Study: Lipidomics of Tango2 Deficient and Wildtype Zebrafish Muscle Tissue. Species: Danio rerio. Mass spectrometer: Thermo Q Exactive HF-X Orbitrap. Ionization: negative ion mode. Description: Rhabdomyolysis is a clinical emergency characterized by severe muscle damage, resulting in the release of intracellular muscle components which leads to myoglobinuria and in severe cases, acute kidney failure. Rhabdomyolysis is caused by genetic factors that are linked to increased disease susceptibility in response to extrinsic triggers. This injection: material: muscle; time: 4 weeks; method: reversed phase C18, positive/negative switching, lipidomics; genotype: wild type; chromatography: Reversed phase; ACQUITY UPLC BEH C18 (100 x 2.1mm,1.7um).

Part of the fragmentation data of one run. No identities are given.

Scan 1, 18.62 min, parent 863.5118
<mz>130.020 213.016 219.086 309.867 425.305 642.820</mz>
<intensity>0.245 0.525 1.000 0.283 0.309 0.316</intensity>

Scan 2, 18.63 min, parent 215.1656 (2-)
<mz>122.893 125.872 126.881 153.128 157.863 166.992 170.871 182.860 194.987 219.090</mz>
<intensity>0.041 1.000 0.082 0.027 0.312 0.036 0.039 0.117 0.061 0.052</intensity>

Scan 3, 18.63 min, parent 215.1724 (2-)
<mz>122.893 125.872 126.881 157.862 159.042 166.992 170.870 182.859 194.987 219.086</mz>
<intensity>0.048 1.000 0.080 0.288 0.023 0.032 0.043 0.110 0.041 0.036</intensity>

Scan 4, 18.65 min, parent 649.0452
<mz>213.015 219.102 347.014 367.019 387.027 400.084 435.023 580.050 629.042 649.046</mz>
<intensity>0.020 0.042 0.024 0.016 0.019 0.015 0.171 0.030 0.039 1.000</intensity>

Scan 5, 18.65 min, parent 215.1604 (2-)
<mz>61.987 122.894 125.872 126.880 157.862 159.043 166.993 170.870 182.860 194.987</mz>
<intensity>0.027 0.039 1.000 0.072 0.292 0.028 0.048 0.033 0.141 0.056</intensity>

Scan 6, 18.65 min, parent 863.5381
<mz>60.719 68.345 79.790 99.738 105.361 141.526 213.015 216.384 216.410</mz>
<intensity>0.414 0.177 0.180 0.163 0.169 0.167 0.340 0.752 1.000</intensity>

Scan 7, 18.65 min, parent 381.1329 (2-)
<mz>60.947 60.951 75.808 154.053 208.076 240.065 324.564 340.988 360.999 381.134</mz>
<intensity>0.102 0.059 0.037 0.069 0.135 0.099 0.040 0.116 0.040 1.000</intensity>

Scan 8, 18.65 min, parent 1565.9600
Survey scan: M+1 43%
<mz>119.896 196.097 301.654 350.274 705.563 710.631</mz>
<intensity>0.261 0.288 1.000 0.288 0.327 0.841</intensity>

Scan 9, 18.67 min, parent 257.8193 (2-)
<mz>218.150 219.845 221.842 257.819</mz>
<intensity>0.023 0.490 1.000 0.025</intensity>

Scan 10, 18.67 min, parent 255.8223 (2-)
<mz>217.850 219.845</mz>
<intensity>0.022 1.000</intensity>

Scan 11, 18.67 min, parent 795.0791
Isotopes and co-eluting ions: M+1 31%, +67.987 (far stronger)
<mz>60.944 61.918 213.015 261.022 301.705 401.276 702.217 795.081</mz>
<intensity>0.438 0.230 0.282 0.169 0.449 0.205 0.350 1.000</intensity>

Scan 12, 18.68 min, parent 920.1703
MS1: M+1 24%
<mz>147.961 321.985 702.279 920.171</mz>
<intensity>0.610 0.567 1.000 0.956</intensity>

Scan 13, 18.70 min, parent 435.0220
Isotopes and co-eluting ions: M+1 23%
<mz>218.998 327.007 347.012 367.018 415.017 435.023</mz>
<intensity>0.016 0.019 0.018 0.006 0.025 1.000</intensity>

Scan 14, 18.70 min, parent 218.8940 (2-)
<mz>61.987 129.866 160.842 170.987 174.989 175.037 184.876 198.982 198.999 201.835</mz>
<intensity>0.425 0.570 0.401 0.308 1.000 0.391 0.305 0.466 0.325 0.817</intensity>

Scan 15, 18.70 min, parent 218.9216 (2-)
<mz>61.987 128.870 129.867 142.898 160.842 172.883 174.990 198.981 199.000 201.835</mz>
<intensity>0.556 0.321 0.660 0.285 0.500 0.310 1.000 0.398 0.388 0.756</intensity>

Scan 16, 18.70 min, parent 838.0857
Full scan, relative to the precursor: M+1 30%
<mz>115.975 188.036 218.018 831.333 838.084</mz>
<intensity>0.245 0.242 1.000 0.297 0.696</intensity>

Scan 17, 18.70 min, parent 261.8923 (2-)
<mz>160.841 210.892 218.018 219.845 223.840 228.903 242.919 246.869 261.893 279.857</mz>
<intensity>0.220 0.128 0.182 1.000 0.466 0.225 0.214 0.350 0.462 0.164</intensity>

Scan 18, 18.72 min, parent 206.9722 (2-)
<mz>118.992 125.872 127.869 159.860 162.838 162.982 163.846 164.895 174.861 206.972</mz>
<intensity>0.551 0.167 0.280 0.074 0.110 1.000 0.112 0.066 0.083 0.273</intensity>

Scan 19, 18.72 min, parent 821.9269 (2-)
<mz>58.498 59.762 60.939 60.942 301.660 308.777 562.989 670.383 671.001 791.542</mz>
<intensity>0.282 0.283 0.838 0.323 1.000 0.308 0.353 0.290 0.312 0.300</intensity>

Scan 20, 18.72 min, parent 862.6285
<mz>60.948 60.951 135.101 213.016 465.935 712.328 712.467</mz>
<intensity>0.405 0.582 0.334 0.857 0.352 0.339 1.000</intensity>

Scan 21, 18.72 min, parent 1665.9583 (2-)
<mz>130.759 192.582 210.677 217.262 217.288 361.653 378.767</mz>
<intensity>0.167 0.162 0.164 0.313 1.000 0.164 0.194</intensity>

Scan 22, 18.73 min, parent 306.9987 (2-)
<mz>60.658 161.841 164.995 214.927 217.254 217.281 266.986 286.993 301.698 306.999</mz>
<intensity>0.048 0.027 0.026 0.072 0.070 0.120 0.057 0.281 0.028 1.000</intensity>

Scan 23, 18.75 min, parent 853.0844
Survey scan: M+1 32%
<mz>60.943 82.917 213.014 376.682 378.276 513.759 701.631 703.206 760.682 853.091</mz>
<intensity>0.204 0.103 0.133 0.116 0.140 0.104 0.125 0.116 0.131 1.000</intensity>

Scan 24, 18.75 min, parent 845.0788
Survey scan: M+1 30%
<mz>64.911 216.990 217.016 228.912 845.075</mz>
<intensity>0.211 0.576 1.000 0.224 0.415</intensity>

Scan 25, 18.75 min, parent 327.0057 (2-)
<mz>60.654 109.616 173.925 217.349 217.375 239.012 286.993 301.661 307.000 327.005</mz>
<intensity>0.042 0.020 0.019 0.095 0.037 0.022 0.103 0.025 0.250 1.000</intensity>

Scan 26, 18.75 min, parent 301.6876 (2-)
<mz>52.199 60.946 60.949 221.842 223.839 262.882 263.890 265.887</mz>
<intensity>0.145 0.386 0.171 0.389 0.252 0.211 1.000 0.568</intensity>

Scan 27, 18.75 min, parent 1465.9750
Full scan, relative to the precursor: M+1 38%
<mz>143.440 301.655 312.095 321.457 435.859 709.095</mz>
<intensity>0.212 0.724 0.234 0.271 0.247 1.000</intensity>

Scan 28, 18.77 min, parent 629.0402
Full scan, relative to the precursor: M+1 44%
<mz>60.943 258.184 295.091 587.089 609.032 629.039</mz>
<intensity>0.040 0.013 0.012 0.016 0.027 1.000</intensity>

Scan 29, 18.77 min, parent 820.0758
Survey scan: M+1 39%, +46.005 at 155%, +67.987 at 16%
<mz>219.081 219.106 240.020 511.927 765.061 820.079</mz>
<intensity>0.197 0.386 0.132 0.135 0.129 1.000</intensity>

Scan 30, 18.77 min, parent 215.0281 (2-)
<mz>78.918 122.893 125.872 126.880 157.863 159.042 166.992 170.871 182.859 194.987</mz>
<intensity>0.034 0.047 1.000 0.083 0.300 0.043 0.043 0.050 0.170 0.095</intensity>
